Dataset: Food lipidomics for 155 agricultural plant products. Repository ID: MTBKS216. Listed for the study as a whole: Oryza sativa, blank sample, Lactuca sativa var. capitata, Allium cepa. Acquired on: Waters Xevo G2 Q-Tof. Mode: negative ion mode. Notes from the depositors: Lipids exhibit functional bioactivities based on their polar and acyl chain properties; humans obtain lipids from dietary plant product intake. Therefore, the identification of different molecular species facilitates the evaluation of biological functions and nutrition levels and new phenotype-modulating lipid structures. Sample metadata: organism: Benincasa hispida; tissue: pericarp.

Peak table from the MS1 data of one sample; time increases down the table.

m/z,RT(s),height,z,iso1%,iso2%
299.200,589,4.9e2,-,-,-
142.882,589,6.2e2,-,-,-
159.981,589,1.7e2,-,-,-
695.459,590,5.3e2,-,-,-
221.841,590,2.3e2,-,-,-
134.034,590,3.4e2,-,-,-
377.273,591,2.5e2,-,-,-
694.454,591,3.3e2,-,-,-
243.896,591,2.4e2,-,-,-
696.463,591,2.9e2,-,-,-
672.474,592,3.0e2,1,46,-
691.436,592,4.0e2,-,-,-
938.535,592,2.6e2,-,-,-
754.431,592,1.7e2,-,-,-
195.814,592,5.0e2,-,-,-
937.542,592,1.8e2,-,-,-
320.719,592,3.3e2,-,-,-
187.942,592,3.1e2,-,-,-
107.025,592,2.0e2,-,-,-
144.883,593,5.1e2,-,-,-
106.038,593,2.2e2,-,-,-
139.007,593,2.1e2,-,-,-
221.846,593,2.0e2,-,-,-
299.198,593,4.8e2,-,-,-
696.460,593,4.6e2,-,-,-
670.443,593,3.7e2,-,-,-
130.037,593,4.3e2,-,-,-
691.445,593,2.4e2,-,-,-
144.880,593,3.3e2,-,-,-
127.053,593,2.7e2,-,-,-
199.806,594,3.2e2,-,-,-
257.822,594,1.8e2,-,-,-
123.051,595,2.5e2,-,-,-
181.938,595,1.7e2,-,-,-
221.841,595,3.6e2,-,-,-
150.064,595,2.2e2,-,-,-
197.809,596,5.2e2,-,-,-
146.967,596,4.6e2,-,-,-
670.460,596,3.0e2,-,-,-
124.050,596,2.0e2,-,-,-
734.462,597,2.4e2,1,68,-
693.452,597,6.1e2,-,-,-
691.436,597,3.2e2,-,-,-
139.010,597,2.2e2,-,-,-
138.024,597,2.1e2,-,-,-
669.457,597,5.1e2,-,-,-
757.444,597,2.1e2,-,-,-
299.202,598,5.5e2,-,-,-
324.717,598,2.2e2,-,-,-
734.469,598,1.8e2,-,-,-
670.449,598,2.6e2,-,-,-
243.898,598,4.5e2,-,-,-
257.816,599,2.8e2,-,-,-
107.026,599,2.3e2,-,-,-
199.803,599,2.1e2,-,-,-
134.892,599,1.9e2,-,-,-
142.884,599,3.0e2,-,-,-
757.458,599,2.2e2,-,-,-
182.837,599,2.1e2,-,-,-
106.041,600,3.5e2,-,-,-
694.463,600,2.6e2,-,-,-
669.451,600,6.1e2,-,-,-
123.054,600,2.9e2,-,-,-
181.933,600,2.3e2,-,-,-
146.968,601,3.0e2,-,-,-
243.901,601,2.7e2,-,-,-
134.036,601,2.5e2,-,-,-
257.826,601,2.0e2,-,-,-
219.847,601,4.8e2,-,-,-
299.198,601,4.4e2,-,-,-
691.431,601,3.7e2,-,-,-
734.464,601,2.0e2,-,-,-
697.484,602,4.5e2,-,-,-
129.020,602,2.5e2,-,-,-
197.808,602,4.9e2,-,-,-
151.049,602,2.0e2,-,-,-
673.468,602,2.1e2,-,-,-
130.042,603,2.4e2,-,-,-
124.049,603,1.9e2,-,-,-
699.494,603,1.7e2,-,-,-
754.429,603,1.7e2,-,-,-
696.474,604,2.2e2,-,-,-
142.881,604,3.6e2,-,-,-
146.967,605,4.9e2,-,-,-
693.455,605,5.4e2,-,-,-
756.447,605,3.0e2,-,-,-
324.713,605,2.0e2,-,-,-
696.455,605,2.4e2,-,-,-
159.976,605,2.1e2,-,-,-
691.432,605,2.9e2,-,-,-
318.712,605,2.3e2,-,-,-
221.843,605,1.7e2,-,-,-
195.813,606,3.7e2,-,-,-
157.932,606,1.8e2,-,-,-
670.449,606,3.8e2,-,-,-
148.056,606,1.7e2,-,-,-
320.717,606,3.4e2,-,-,-
734.459,606,3.2e2,-,-,-
694.453,606,2.1e2,-,-,-
187.943,606,2.1e2,-,-,-
324.709,607,2.6e2,-,-,-
136.052,607,3.6e2,-,-,-
124.053,607,3.1e2,-,-,-
257.819,607,3.1e2,-,-,-
106.042,607,2.8e2,-,-,-
732.450,608,2.8e2,-,-,-
691.421,608,2.6e2,-,-,-
219.848,608,4.7e2,-,-,-
694.451,608,3.5e2,-,-,-
243.898,608,2.5e2,-,-,-
195.811,609,6.5e2,-,-,-
146.967,609,3.9e2,-,-,-
299.205,609,5.8e2,1,22,-
324.715,609,3.1e2,-,-,-
107.022,609,2.7e2,-,-,-
124.053,610,3.0e2,-,-,-
243.902,610,2.8e2,-,-,-
182.838,610,1.7e2,-,-,-
696.463,610,3.3e2,-,-,-
101.932,610,2.0e2,-,-,-
146.881,610,1.7e2,-,-,-
672.462,610,3.5e2,-,-,-
219.848,611,2.6e2,-,-,-
137.011,611,3.9e2,-,-,-
673.489,611,1.7e2,-,-,-
696.477,611,1.7e2,-,-,-
243.899,612,3.0e2,-,-,-
318.720,612,1.9e2,-,-,-
299.203,612,5.5e2,-,-,-
245.893,612,2.3e2,-,-,-
127.053,612,1.8e2,-,-,-
199.806,612,3.8e2,-,-,-
757.452,612,2.7e2,-,-,-
123.056,612,2.2e2,-,-,-
952.530,612,1.8e2,-,-,-
187.942,612,2.7e2,-,-,-
148.051,612,2.6e2,-,-,-
694.466,612,2.6e2,-,-,-
122.034,612,1.8e2,-,-,-
320.718,613,4.0e2,-,-,-
322.720,613,3.7e2,-,-,-
219.848,613,3.0e2,-,-,-
123.061,614,2.6e2,-,-,-
255.824,614,2.2e2,-,-,-
257.820,614,2.8e2,-,-,-
159.978,614,2.0e2,-,-,-
197.811,614,4.9e2,-,-,-
697.479,614,2.3e2,-,-,-
758.461,614,1.7e2,-,-,-
136.051,615,2.1e2,-,-,-
673.467,615,1.7e2,-,-,-
734.446,615,2.4e2,-,-,-
187.944,616,3.2e2,-,-,-
732.444,616,2.4e2,-,-,-
195.813,616,4.5e2,-,-,-
146.966,616,4.9e2,-,-,-
758.470,616,1.7e2,-,-,-
951.514,617,1.8e2,-,-,-
696.476,617,2.3e2,-,-,-
692.452,617,2.0e2,-,-,-
672.464,617,3.7e2,-,-,-
756.449,618,3.3e2,-,-,-
696.463,618,2.2e2,-,-,-
243.902,618,1.8e2,-,-,-
142.883,618,3.9e2,-,-,-
693.446,619,5.2e2,-,-,-
324.704,619,1.8e2,-,-,-
221.840,619,2.4e2,-,-,-
430.625,619,2.2e2,-,-,-
144.882,619,4.0e2,-,-,-
110.038,619,2.6e2,-,-,-
148.054,619,1.7e2,-,-,-
134.037,619,2.1e2,-,-,-
322.723,620,4.0e2,-,-,-
324.711,620,3.0e2,-,-,-
219.847,620,3.6e2,-,-,-
299.200,620,6.2e2,-,-,-
195.810,621,5.4e2,-,-,-
199.806,621,2.6e2,-,-,-
485.277,621,2.2e2,-,-,-
185.912,621,1.8e2,-,-,-
299.205,622,5.2e2,-,-,-
318.718,622,2.8e2,-,-,-
670.448,622,3.1e2,-,-,-
226.893,622,2.0e2,-,-,-
197.812,622,4.9e2,-,-,-
672.468,622,4.2e2,-,-,-
146.962,622,3.4e2,-,-,-
691.439,623,3.8e2,-,-,-
197.808,623,4.6e2,-,-,-
142.882,623,3.3e2,-,-,-
288.754,623,2.1e2,-,-,-
106.041,624,3.0e2,-,-,-
937.529,624,2.4e2,-,-,-
136.048,624,2.3e2,-,-,-
119.945,624,5.1e2,-,-,-
146.970,624,1.9e2,-,-,-
324.714,624,1.9e2,-,-,-
195.810,624,4.7e2,-,-,-
121.038,624,2.5e2,-,-,-
692.447,624,1.7e2,-,-,-
144.880,625,3.8e2,-,-,-
221.841,625,4.2e2,-,-,-
734.463,625,3.1e2,-,-,-
243.895,625,3.5e2,-,-,-
344.185,625,1.8e2,-,-,-
693.456,626,5.4e2,-,-,-
142.880,626,2.8e2,-,-,-
130.043,626,1.7e2,-,-,-
146.967,626,4.5e2,-,-,-
124.055,626,2.8e2,-,-,-
159.975,626,1.8e2,-,-,-
697.481,626,1.8e2,-,-,-
197.812,627,4.9e2,-,-,-
257.817,627,2.8e2,-,-,-
320.712,627,2.7e2,-,-,-
199.805,627,2.7e2,-,-,-
693.446,627,4.7e2,-,-,-
698.486,627,2.1e2,-,-,-
319.228,627,1.9e2,-,-,-
146.970,627,5.0e2,-,-,-
243.898,627,2.5e2,-,-,-
219.846,627,3.3e2,-,-,-
672.475,627,3.0e2,-,-,-
159.020,627,2.7e2,-,-,-
123.054,628,2.3e2,-,-,-
159.980,628,2.0e2,-,-,-
756.447,628,1.9e2,-,-,-
299.202,628,6.6e2,-,-,-
187.942,629,2.6e2,-,-,-
758.465,629,1.7e2,-,-,-
134.035,629,2.8e2,-,-,-
148.051,629,2.7e2,-,-,-
734.477,629,1.8e2,-,-,-
146.965,629,3.0e2,-,-,-
694.454,629,3.2e2,-,-,-
670.436,630,2.4e2,-,-,-
150.070,630,2.0e2,-,-,-
319.226,630,1.7e2,-,-,-
142.885,630,3.2e2,-,-,-
300.205,630,1.8e2,-,-,-
157.933,631,1.8e2,-,-,-
320.717,631,3.6e2,-,-,-
144.882,631,4.3e2,-,-,-
734.452,631,2.7e2,-,-,-
697.472,631,2.6e2,-,-,-
138.015,631,1.7e2,-,-,-
324.712,632,2.1e2,-,-,-
146.965,632,4.0e2,-,-,-
754.427,632,3.1e2,-,-,-
693.448,633,5.5e2,-,-,-
243.956,633,1.8e2,-,-,-
231.935,633,1.9e2,-,-,-
322.714,634,5.0e2,-,-,-
199.803,634,2.3e2,-,-,-
144.883,634,5.0e2,-,-,-
137.035,634,4.1e2,-,-,-
195.816,634,3.5e2,-,-,-
137.009,634,1.8e2,-,-,-
106.043,635,3.4e2,-,-,-
696.480,635,3.1e2,-,-,-
187.940,635,3.6e2,-,-,-
159.974,635,2.2e2,-,-,-
696.464,635,2.1e2,-,-,-
754.428,635,2.0e2,-,-,-
204.939,635,1.9e2,-,-,-
181.936,635,1.8e2,-,-,-
320.719,636,3.4e2,-,-,-
199.806,636,3.3e2,-,-,-
219.847,636,3.1e2,-,-,-
694.461,636,2.1e2,-,-,-
322.714,637,3.2e2,-,-,-
134.035,637,2.6e2,-,-,-
670.457,637,3.6e2,-,-,-
697.481,637,3.4e2,-,-,-
182.836,637,2.4e2,-,-,-
219.839,637,2.4e2,-,-,-
136.052,637,2.9e2,-,-,-
672.462,638,4.2e2,-,-,-
162.897,638,2.1e2,-,-,-
106.039,639,2.2e2,-,-,-
146.880,639,1.8e2,-,-,-
697.475,639,2.2e2,-,-,-
159.977,640,1.7e2,-,-,-
695.471,640,6.3e2,-,-,-
197.812,640,4.4e2,-,-,-
299.202,640,5.6e2,-,-,-
187.939,640,2.6e2,-,-,-
139.012,640,1.8e2,-,-,-
691.447,641,3.4e2,-,-,-
139.053,641,1.9e2,-,-,-
219.845,641,2.9e2,-,-,-
123.059,641,1.7e2,-,-,-
219.848,642,2.5e2,-,-,-
122.034,642,2.3e2,-,-,-
124.051,642,2.4e2,-,-,-
199.803,642,3.0e2,-,-,-
142.884,642,3.3e2,-,-,-
322.713,643,4.0e2,-,-,-
134.039,643,2.6e2,-,-,-
243.901,643,3.4e2,-,-,-
697.469,643,1.9e2,-,-,-
146.967,643,5.2e2,-,-,-
195.810,643,3.0e2,-,-,-
123.022,643,2.4e2,-,-,-
174.866,644,3.5e2,-,-,-
136.051,644,2.0e2,-,-,-
693.454,644,6.0e2,-,-,-
134.034,644,3.0e2,-,-,-
257.819,644,2.1e2,-,-,-
672.475,644,3.8e2,-,-,-
734.463,644,2.1e2,-,-,-
195.815,644,2.3e2,-,-,-
123.056,645,2.5e2,-,-,-
430.635,645,1.8e2,-,-,-
197.808,645,5.0e2,-,-,-
146.963,646,4.0e2,-,-,-
255.826,646,1.9e2,-,-,-
107.024,646,2.4e2,-,-,-
110.039,646,2.0e2,-,-,-
136.050,646,1.8e2,-,-,-
729.422,646,5.6e2,-,-,-
195.809,646,5.3e2,-,-,-
670.455,647,2.8e2,-,-,-
691.427,647,2.7e2,-,-,-
240.870,647,1.7e2,-,-,-
672.467,647,4.6e2,-,-,-
696.470,647,3.3e2,-,-,-
430.626,647,1.7e2,-,-,-
159.973,647,1.9e2,-,-,-
146.967,648,5.7e2,-,-,-
107.026,648,1.7e2,-,-,-
694.460,648,4.0e2,-,-,-
180.861,648,3.1e2,-,-,-
137.011,648,1.9e2,-,-,-
693.450,649,4.6e2,-,-,-
121.039,649,4.5e2,-,-,-
110.027,649,2.4e2,-,-,-
243.900,650,2.9e2,-,-,-
757.451,650,2.5e2,1,57,-
106.041,650,1.9e2,-,-,-
322.713,650,3.8e2,-,-,-
134.896,650,3.4e2,-,-,-
696.477,650,1.7e2,-,-,-
670.446,651,4.1e2,-,-,-
148.053,651,2.6e2,-,-,-
187.945,651,2.4e2,-,-,-
263.886,651,2.0e2,-,-,-
754.419,651,2.0e2,-,-,-
318.718,651,1.9e2,-,-,-
670.462,652,3.0e2,-,-,-
146.964,652,2.9e2,-,-,-
734.474,652,2.8e2,-,-,-
146.967,652,5.1e2,-,-,-
300.210,652,2.1e2,-,-,-
219.844,652,3.6e2,-,-,-
130.040,652,1.8e2,-,-,-
134.039,653,2.1e2,-,-,-
322.712,653,2.5e2,-,-,-
691.439,653,1.7e2,-,-,-
693.457,653,5.1e2,-,-,-
243.956,653,1.8e2,-,-,-
157.933,654,1.7e2,-,-,-
669.454,654,4.8e2,-,-,-
106.043,654,2.7e2,-,-,-
695.469,654,6.6e2,-,-,-
322.720,654,3.4e2,-,-,-
121.036,654,1.7e2,-,-,-
199.808,655,2.7e2,-,-,-
221.844,655,2.0e2,-,-,-
134.034,655,1.9e2,-,-,-
694.456,655,3.5e2,-,-,-
110.031,655,1.7e2,-,-,-
144.882,656,3.7e2,-,-,-
136.052,656,3.0e2,-,-,-
696.459,656,2.9e2,-,-,-
199.804,656,2.6e2,-,-,-
257.823,656,3.4e2,-,-,-
734.448,656,2.4e2,-,-,-
691.434,656,3.9e2,-,-,-
123.053,657,1.9e2,-,-,-
672.466,658,3.9e2,-,-,-
142.883,658,3.1e2,-,-,-
204.933,658,2.8e2,-,-,-
121.041,658,2.2e2,-,-,-
257.819,658,1.7e2,-,-,-
670.445,659,3.4e2,-,-,-
697.485,659,2.3e2,-,-,-
130.992,659,1.7e2,-,-,-
299.202,659,6.1e2,-,-,-
219.847,659,2.9e2,-,-,-
673.472,659,2.2e2,-,-,-
107.028,660,2.2e2,-,-,-
322.714,660,2.6e2,-,-,-
144.881,660,3.5e2,-,-,-
696.471,660,3.1e2,-,-,-
106.039,660,2.0e2,-,-,-
148.051,661,2.5e2,-,-,-
320.718,661,5.6e2,-,-,-
669.439,661,5.7e2,-,-,-
